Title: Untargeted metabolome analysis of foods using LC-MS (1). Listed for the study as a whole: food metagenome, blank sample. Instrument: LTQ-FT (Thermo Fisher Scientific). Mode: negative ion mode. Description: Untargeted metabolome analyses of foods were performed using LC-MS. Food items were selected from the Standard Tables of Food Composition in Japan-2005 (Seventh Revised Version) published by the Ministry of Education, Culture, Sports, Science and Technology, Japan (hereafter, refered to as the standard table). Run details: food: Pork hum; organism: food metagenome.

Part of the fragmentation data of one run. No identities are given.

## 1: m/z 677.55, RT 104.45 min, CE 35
# Peak m/z	Abundance
279.47	15
327.48	28
341.17	27
435.29	18
558.20	20
593.52	21
595.43	34
601.59	14
603.43	14
609.21	34
615.71	50
617.58	39
619.48	62
623.26	39
633.30	54
639.48	41
641.28	68
659.68	100

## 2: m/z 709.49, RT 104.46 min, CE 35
# Peak m/z	Abundance
277.11	14
279.28	51
295.20	30
309.17	14
311.19	13
387.46	100
551.55	7
581.69	7
589.46	22
629.77	7
650.36	7
653.53	7
655.44	27
663.02	37
663.63	9
664.97	25
673.32	11
691.11	30

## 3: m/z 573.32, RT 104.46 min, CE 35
# Peak m/z	Abundance
499.55	2
519.52	100
555.43	3

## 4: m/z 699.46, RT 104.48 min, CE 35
# Peak m/z	Abundance
255.37	99
295.22	12
325.37	28
343.25	22
399.12	10
447.32	73
448.57	30
563.22	8
581.42	13
655.18	93
657.88	8
664.51	23
665.46	13
683.13	14
683.78	100
684.92	42
685.70	91
686.91	19

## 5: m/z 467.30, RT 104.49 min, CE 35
# Peak m/z	Abundance
213.06	2
358.39	3
365.60	2
387.40	4
398.92	3
399.59	3
406.48	3
409.29	2
420.26	3
421.45	3
422.45	3
423.35	9
431.06	6
437.47	2
448.42	11
449.40	100
450.33	23
451.42	10

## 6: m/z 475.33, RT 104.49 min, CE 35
# Peak m/z	Abundance
188.87	4
205.20	5
225.25	5
283.37	100
369.41	4
389.05	4
401.80	4
403.40	7
404.05	4
407.51	5
415.58	4
429.13	29
430.11	4
431.30	21
456.70	12
457.42	29
458.54	10
459.47	18

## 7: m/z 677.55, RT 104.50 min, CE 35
# Peak m/z	Abundance
241.45	12
279.33	13
371.30	11
373.27	15
395.53	11
523.71	13
559.70	21
597.78	19
614.69	12
615.77	18
617.18	17
619.42	27
623.25	12
631.40	18
632.48	19
633.66	34
641.57	35
659.53	100

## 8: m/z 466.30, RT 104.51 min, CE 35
# Peak m/z	Abundance
194.88	4
271.12	2
283.05	3
293.33	2
375.83	2
387.30	5
403.68	2
406.32	4
419.21	3
421.11	8
422.14	13
423.03	5
433.50	2
447.45	20
448.43	17
449.35	100
450.32	7
451.25	11

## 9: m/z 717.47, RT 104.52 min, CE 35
# Peak m/z	Abundance
281.29	34
325.30	32
343.25	69
462.74	40
464.68	47
584.85	28
591.46	36
601.70	49
657.40	76
661.58	30
671.30	44
673.45	100
679.09	38
680.67	77
681.44	76
698.32	44
699.45	90
700.13	49

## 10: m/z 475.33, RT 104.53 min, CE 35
# Peak m/z	Abundance
205.15	8
255.13	7
283.42	100
329.54	4
351.29	4
361.46	5
387.55	7
401.46	4
413.38	7
415.50	9
423.60	4
429.03	18
431.07	8
432.50	4
439.32	8
457.29	55
459.40	11
460.27	4

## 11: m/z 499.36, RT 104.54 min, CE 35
# Peak m/z	Abundance
169.18	1
187.11	15
243.20	43
255.28	100
261.26	78
425.15	1
481.53	2

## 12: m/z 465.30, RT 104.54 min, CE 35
# Peak m/z	Abundance
267.29	1
295.37	1
376.85	1
379.38	1
397.28	2
405.40	3
406.96	5
409.44	2
421.42	3
423.54	6
427.22	1
431.26	5
437.64	2
438.30	1
440.25	2
449.29	100
450.41	32
451.37	3

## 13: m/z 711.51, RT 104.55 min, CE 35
# Peak m/z	Abundance
279.28	100
295.27	13
311.32	40
329.31	11
387.33	23
388.37	16
389.37	5
573.34	6
591.64	9
617.67	4
623.78	4
655.56	6
657.45	25
665.01	64
666.92	11
674.59	4
675.49	5
693.02	9

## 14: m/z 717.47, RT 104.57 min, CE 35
# Peak m/z	Abundance
281.33	46
325.35	48
449.30	35
457.14	37
461.51	45
631.72	24
644.78	24
649.37	48
671.05	80
672.82	48
673.96	68
674.76	30
679.00	29
680.41	26
681.52	100
698.72	62
699.75	71
700.75	64

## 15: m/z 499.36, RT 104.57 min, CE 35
# Peak m/z	Abundance
168.97	2
187.05	15
225.13	1
243.10	36
255.29	100
261.12	69
481.23	1

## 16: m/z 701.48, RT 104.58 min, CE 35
# Peak m/z	Abundance
255.33	62
325.29	26
343.38	18
447.41	45
448.40	36
563.53	7
581.46	25
643.33	11
655.22	77
656.22	7
664.01	8
665.40	9
683.67	100
684.77	74
685.70	98
686.72	53
687.85	7
701.78	19

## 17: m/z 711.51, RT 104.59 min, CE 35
# Peak m/z	Abundance
279.28	100
293.25	3
295.27	3
311.32	21
329.32	8
387.40	12
388.38	12
389.39	3
454.22	3
573.48	6
591.54	9
655.26	3
657.47	12
664.37	7
665.28	39
666.83	12
675.49	3
693.16	4

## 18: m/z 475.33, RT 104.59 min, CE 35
# Peak m/z	Abundance
283.40	100
334.29	8
340.84	8
375.28	7
389.40	9
395.39	9
403.38	10
407.24	14
413.31	9
415.58	14
419.04	10
431.37	35
439.34	10
447.36	8
457.39	63
458.30	12
459.35	11
475.45	7

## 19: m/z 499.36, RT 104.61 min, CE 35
# Peak m/z	Abundance
169.04	3
187.15	22
225.27	1
243.17	37
255.32	100
261.19	78
481.52	3

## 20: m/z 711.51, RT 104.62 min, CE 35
# Peak m/z	Abundance
279.23	100
293.28	4
295.28	6
310.81	3
311.41	21
329.30	12
384.99	4
387.44	11
388.38	11
389.48	3
573.52	8
591.56	13
657.34	16
664.26	4
665.17	44
666.84	7
674.75	4
675.40	3

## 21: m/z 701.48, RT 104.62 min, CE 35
# Peak m/z	Abundance
255.32	75
325.22	47
343.24	31
447.29	92
448.51	38
449.53	16
581.45	23
641.53	7
654.52	11
655.34	69
657.68	15
666.00	19
683.62	80
684.63	71
685.63	100
686.75	35
687.65	36
701.67	46

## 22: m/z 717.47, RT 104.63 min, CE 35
# Peak m/z	Abundance
325.18	36
387.37	38
395.50	51
448.50	36
457.23	43
461.70	45
588.51	51
649.73	62
661.68	58
662.52	36
670.66	94
673.31	100
674.29	77
680.54	46
698.62	66
699.32	47
700.88	67
701.80	72

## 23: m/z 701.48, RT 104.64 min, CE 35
# Peak m/z	Abundance
255.31	20
256.31	20
325.40	24
326.33	10
407.11	12
447.41	18
448.39	42
449.38	10
582.56	22
649.59	50
656.05	100
657.19	61
659.68	17
667.42	17
684.67	49
685.70	90
686.70	42
687.76	48

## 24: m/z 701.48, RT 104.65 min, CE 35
# Peak m/z	Abundance
255.30	79
279.47	7
307.45	6
325.31	37
343.30	30
387.48	6
431.47	6
447.40	100
448.55	19
563.24	6
581.49	24
655.19	79
683.62	70
684.65	70
685.63	100
686.70	42
687.72	31
701.66	18

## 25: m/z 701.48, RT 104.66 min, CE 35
# Peak m/z	Abundance
255.27	10
256.34	22
325.13	23
326.49	16
343.26	9
390.94	11
447.39	37
448.43	37
449.43	40
570.71	9
649.51	56
656.20	28
657.12	75
657.83	10
684.64	100
685.63	35
686.59	58
687.75	44

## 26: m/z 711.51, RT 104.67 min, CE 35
# Peak m/z	Abundance
279.25	100
280.34	6
293.33	2
295.30	2
311.30	29
312.30	3
329.37	9
330.43	2
387.42	7
388.59	2
389.47	3
456.27	3
573.50	8
591.55	9
658.56	3
665.12	59
666.23	7
693.67	3

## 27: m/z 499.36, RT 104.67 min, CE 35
# Peak m/z	Abundance
169.10	3
187.06	24
188.05	6
243.13	49
244.11	13
247.23	1
255.25	100
256.31	43
261.12	77
262.17	21
454.27	2

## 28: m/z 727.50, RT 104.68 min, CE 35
# Peak m/z	Abundance
281.40	100
295.71	4
325.37	29
343.24	30
389.37	4
390.47	5
399.27	5
525.49	3
589.41	14
607.56	15
653.19	8
662.82	4
667.39	5
670.44	4
673.62	6
680.60	11
681.27	56
682.44	5

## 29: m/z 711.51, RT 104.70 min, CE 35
# Peak m/z	Abundance
279.30	100
280.35	4
293.27	3
295.31	3
297.38	2
311.27	34
329.39	9
387.37	10
388.41	3
389.45	4
455.33	3
456.25	5
573.55	11
591.52	11
657.28	2
658.25	3
664.51	5
665.24	65

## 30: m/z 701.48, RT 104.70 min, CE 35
# Peak m/z	Abundance
255.27	43
256.36	11
325.36	9
326.21	13
327.17	8
447.49	21
448.51	29
449.44	24
463.85	7
649.66	21
656.15	40
657.27	29
659.80	9
684.45	41
685.70	79
686.77	100
687.74	63
688.67	27

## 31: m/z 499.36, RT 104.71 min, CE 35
# Peak m/z	Abundance
169.08	5
187.18	22
188.19	3
225.13	1
243.12	43
244.18	9
255.27	100
256.29	33
261.13	78
262.16	16
454.29	2

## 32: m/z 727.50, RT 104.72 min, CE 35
# Peak m/z	Abundance
255.15	4
281.24	100
295.40	5
307.11	5
325.32	16
343.27	20
533.68	3
589.06	4
589.76	3
607.50	22
658.66	5
659.74	4
671.53	4
673.75	5
680.84	26
681.47	52
690.34	3
691.30	5

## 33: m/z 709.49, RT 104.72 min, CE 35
# Peak m/z	Abundance
279.35	19
295.37	12
311.40	4
367.73	2
387.44	100
495.78	2
571.35	2
589.57	5
649.47	3
653.41	6
655.29	10
662.61	7
663.49	18
665.11	4
671.39	3
673.14	4
690.74	9
691.74	5

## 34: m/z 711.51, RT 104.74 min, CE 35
# Peak m/z	Abundance
279.29	100
293.37	3
295.34	2
297.36	2
311.33	34
329.35	9
352.81	1
387.34	9
388.37	2
389.32	2
455.30	4
456.30	2
459.41	2
573.50	9
591.54	13
664.41	4
665.12	67
666.15	2

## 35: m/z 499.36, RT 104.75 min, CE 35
# Peak m/z	Abundance
169.12	3
187.07	21
188.21	3
243.12	44
244.18	9
255.25	100
256.26	40
261.16	77
262.21	21
454.24	1

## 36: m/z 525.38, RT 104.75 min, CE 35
# Peak m/z	Abundance
169.12	1
187.05	11
243.12	22
261.15	52
281.29	100
463.49	1
481.53	1
506.37	1
507.48	3

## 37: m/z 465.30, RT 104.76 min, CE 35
# Peak m/z	Abundance
197.00	2
209.08	3
209.90	4
210.95	6
211.89	1
336.62	2
397.62	3
403.52	4
404.43	3
407.40	2
419.48	2
421.41	18
445.63	4
446.44	12
447.43	100
448.39	60
449.40	75
450.35	18

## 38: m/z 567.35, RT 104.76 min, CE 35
# Peak m/z	Abundance
209.11	5
281.28	3
283.08	3
303.29	1
499.45	35
521.33	100
549.41	5

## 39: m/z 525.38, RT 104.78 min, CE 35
# Peak m/z	Abundance
169.03	1
187.12	10
225.09	1
243.09	20
261.23	54
281.28	100
463.91	1
507.54	4

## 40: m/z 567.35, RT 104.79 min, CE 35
# Peak m/z	Abundance
209.16	5
255.27	1
281.41	3
283.15	3
499.48	30
520.78	11
521.44	100
522.53	1
549.50	6

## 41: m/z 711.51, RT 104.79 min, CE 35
# Peak m/z	Abundance
279.30	40
280.25	54
281.40	43
293.33	8
311.34	9
312.28	15
331.39	6
357.30	7
456.26	11
457.32	12
459.34	6
460.50	9
593.55	7
622.85	7
647.51	8
666.94	48
669.13	5
695.53	100

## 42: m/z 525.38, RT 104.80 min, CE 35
# Peak m/z	Abundance
168.98	1
187.14	13
243.14	24
244.11	4
261.17	54
262.10	7
281.27	100
282.31	18
507.65	1

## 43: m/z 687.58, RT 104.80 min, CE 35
# Peak m/z	Abundance
255.25	6
293.25	6
357.34	1
375.15	2
431.09	3
607.49	1
619.42	1
621.44	3
623.85	1
641.75	100
669.49	26
670.51	3

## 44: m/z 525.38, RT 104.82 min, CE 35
# Peak m/z	Abundance
169.07	2
187.15	12
243.17	20
261.16	43
281.28	100
507.45	2

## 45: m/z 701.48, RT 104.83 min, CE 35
# Peak m/z	Abundance
255.33	55
325.27	16
343.33	19
371.15	4
399.12	3
431.43	3
447.33	72
448.40	19
563.52	4
581.42	17
618.61	3
633.64	3
654.50	9
655.31	40
683.65	100
684.59	56
685.57	65
686.65	39

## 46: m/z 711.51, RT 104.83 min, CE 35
# Peak m/z	Abundance
279.34	32
280.33	47
281.29	41
293.23	6
311.32	15
312.43	11
313.28	7
431.36	11
456.31	11
457.32	5
575.60	8
592.52	8
593.60	6
647.54	8
666.19	13
667.16	38
669.70	5
695.50	100

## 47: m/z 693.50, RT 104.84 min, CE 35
# Peak m/z	Abundance
277.36	6
279.37	2
295.26	100
339.30	3
368.97	14
410.66	2
437.72	4
523.38	8
555.77	2
573.51	15
609.13	5
631.88	7
633.77	3
647.16	37
649.78	3
665.70	3
675.16	17
675.81	8

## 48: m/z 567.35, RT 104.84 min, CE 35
# Peak m/z	Abundance
209.19	9
281.31	1
283.21	4
493.92	1
499.41	38
504.85	1
521.32	100
548.47	2
549.58	10

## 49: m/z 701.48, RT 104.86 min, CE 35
# Peak m/z	Abundance
255.26	45
325.45	12
343.35	14
431.07	3
447.33	67
448.41	18
449.41	2
563.45	4
581.58	13
637.62	3
654.57	8
655.24	37
655.94	4
683.59	100
684.70	48
685.63	72
686.69	41
701.62	2

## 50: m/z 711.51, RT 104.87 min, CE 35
# Peak m/z	Abundance
279.30	35
280.31	33
281.25	46
293.22	13
311.30	6
312.23	9
329.08	7
357.15	6
431.33	7
456.66	8
457.31	12
593.56	9
647.61	11
659.70	7
665.54	8
666.39	16
667.24	49
695.56	100

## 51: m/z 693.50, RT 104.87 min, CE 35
# Peak m/z	Abundance
277.33	10
281.17	2
295.23	100
368.56	2
369.20	22
441.10	2
573.38	14
609.18	6
631.69	2
633.81	3
635.08	2
646.51	7
647.27	24
648.63	3
657.19	3
664.42	2
674.95	11
675.76	5

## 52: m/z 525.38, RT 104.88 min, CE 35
# Peak m/z	Abundance
169.08	2
187.11	14
243.12	24
244.17	4
261.16	50
262.21	5
281.29	100
282.29	17
507.47	1

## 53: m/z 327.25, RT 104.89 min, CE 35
# Peak m/z	Abundance
239.18	1
255.25	100
265.16	2
269.16	1
280.38	2
281.40	2
291.37	1
308.28	4
309.33	11

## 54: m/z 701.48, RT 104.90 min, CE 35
# Peak m/z	Abundance
255.25	47
325.30	8
343.35	20
388.36	3
431.22	3
445.73	3
447.33	73
448.40	22
449.79	3
475.42	2
581.57	11
654.51	3
655.20	40
683.73	100
684.72	66
685.67	88
686.67	40
701.83	4

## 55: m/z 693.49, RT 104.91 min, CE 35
# Peak m/z	Abundance
277.33	7
295.32	100
368.99	18
512.98	1
555.40	1
573.54	14
578.77	1
589.86	2
592.00	1
609.46	2
613.37	2
629.82	1
631.24	2
633.90	2
647.02	31
649.62	2
674.56	4
675.56	5

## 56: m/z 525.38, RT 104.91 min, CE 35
# Peak m/z	Abundance
169.11	2
187.13	14
243.14	24
244.15	3
261.13	50
262.23	5
281.29	100
282.33	18

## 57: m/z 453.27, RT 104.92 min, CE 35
# Peak m/z	Abundance
406.66	9
407.38	100
408.44	1
409.40	2
434.57	2
435.35	5

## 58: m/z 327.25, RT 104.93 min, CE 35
# Peak m/z	Abundance
199.01	1
255.31	100
265.26	2
267.29	1
280.34	3
281.25	2
282.31	2
283.24	6
291.13	2
308.51	6
309.40	17

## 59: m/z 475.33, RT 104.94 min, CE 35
# Peak m/z	Abundance
205.12	8
283.39	55
327.36	6
329.28	12
389.18	12
407.31	10
413.29	10
415.52	25
417.27	12
418.36	8
428.63	11
429.35	100
430.92	19
431.67	17
456.72	8
457.39	54
459.35	27
460.37	7

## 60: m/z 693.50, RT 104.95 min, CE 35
# Peak m/z	Abundance
277.29	6
295.21	100
296.38	7
355.40	1
369.03	29
471.30	2
555.30	2
573.51	8
574.60	1
621.74	2
633.97	4
636.64	1
645.68	2
647.07	28
647.73	6
648.38	2
675.71	8
676.60	4

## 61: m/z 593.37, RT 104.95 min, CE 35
# Peak m/z	Abundance
209.15	4
261.23	1
281.43	1
283.27	3
339.10	3
525.48	36
531.73	3
547.40	100
549.36	4
574.66	1
575.57	5
577.41	7
578.50	3

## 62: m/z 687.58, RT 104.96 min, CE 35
# Peak m/z	Abundance
255.26	6
293.31	3
295.10	1
375.37	1
431.41	2
607.57	2
621.56	3
641.68	100
651.31	1
668.78	2
669.51	25

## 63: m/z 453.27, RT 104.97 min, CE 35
# Peak m/z	Abundance
391.53	1
406.34	7
407.38	100
409.29	2
434.88	5
435.59	2

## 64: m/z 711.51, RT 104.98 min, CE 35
# Peak m/z	Abundance
279.26	100
293.31	3
295.26	2
311.27	21
329.34	12
385.12	2
387.44	1
388.47	2
454.20	4
573.64	8
591.50	15
664.62	12
665.31	55

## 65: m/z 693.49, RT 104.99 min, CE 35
# Peak m/z	Abundance
277.37	6
295.33	100
296.40	5
369.05	36
555.55	2
573.57	20
574.53	2
631.59	2
633.95	4
635.06	2
635.83	1
646.39	4
647.21	33
648.11	2
657.61	1
658.28	2
675.74	10
676.96	3

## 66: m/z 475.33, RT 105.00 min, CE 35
# Peak m/z	Abundance
163.09	8
203.07	7
205.24	10
283.37	81
388.93	16
407.37	15
413.58	7
415.46	20
417.29	8
429.16	100
430.61	21
431.51	35
441.19	12
456.79	16
457.47	94
459.34	60
460.45	9
475.32	12

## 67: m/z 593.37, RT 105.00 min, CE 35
# Peak m/z	Abundance
209.08	6
281.30	1
283.12	2
339.17	1
525.51	31
531.55	1
538.97	1
547.41	100
549.40	3
550.39	1
574.55	2
575.62	4
577.38	10
578.53	2

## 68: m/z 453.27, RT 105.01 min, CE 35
# Peak m/z	Abundance
391.59	2
407.27	100
409.51	2
434.59	3
435.44	5

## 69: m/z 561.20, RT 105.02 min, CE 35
# Peak m/z	Abundance
518.97	72
543.48	100

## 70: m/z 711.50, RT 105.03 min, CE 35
# Peak m/z	Abundance
277.29	18
279.29	100
311.60	6
329.36	13
427.01	4
456.17	13
459.20	50
476.59	21
665.37	73
667.33	14
693.56	6
697.68	15

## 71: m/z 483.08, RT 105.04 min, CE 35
# Peak m/z	Abundance
343.28	41
373.04	28
439.38	63
447.52	100
465.07	15

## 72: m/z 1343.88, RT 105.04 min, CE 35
# Peak m/z	Abundance
1253.48	100
1316.93	30

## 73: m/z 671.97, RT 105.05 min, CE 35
# Peak m/z	Abundance
343.02	16
583.33	100
584.86	16
603.85	29
613.12	22
618.20	42
625.04	92
626.10	11
636.11	31
653.87	52

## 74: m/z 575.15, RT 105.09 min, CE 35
# Peak m/z	Abundance
428.30	1
457.27	4
487.09	2
500.06	2
501.18	17
519.25	5
531.07	100
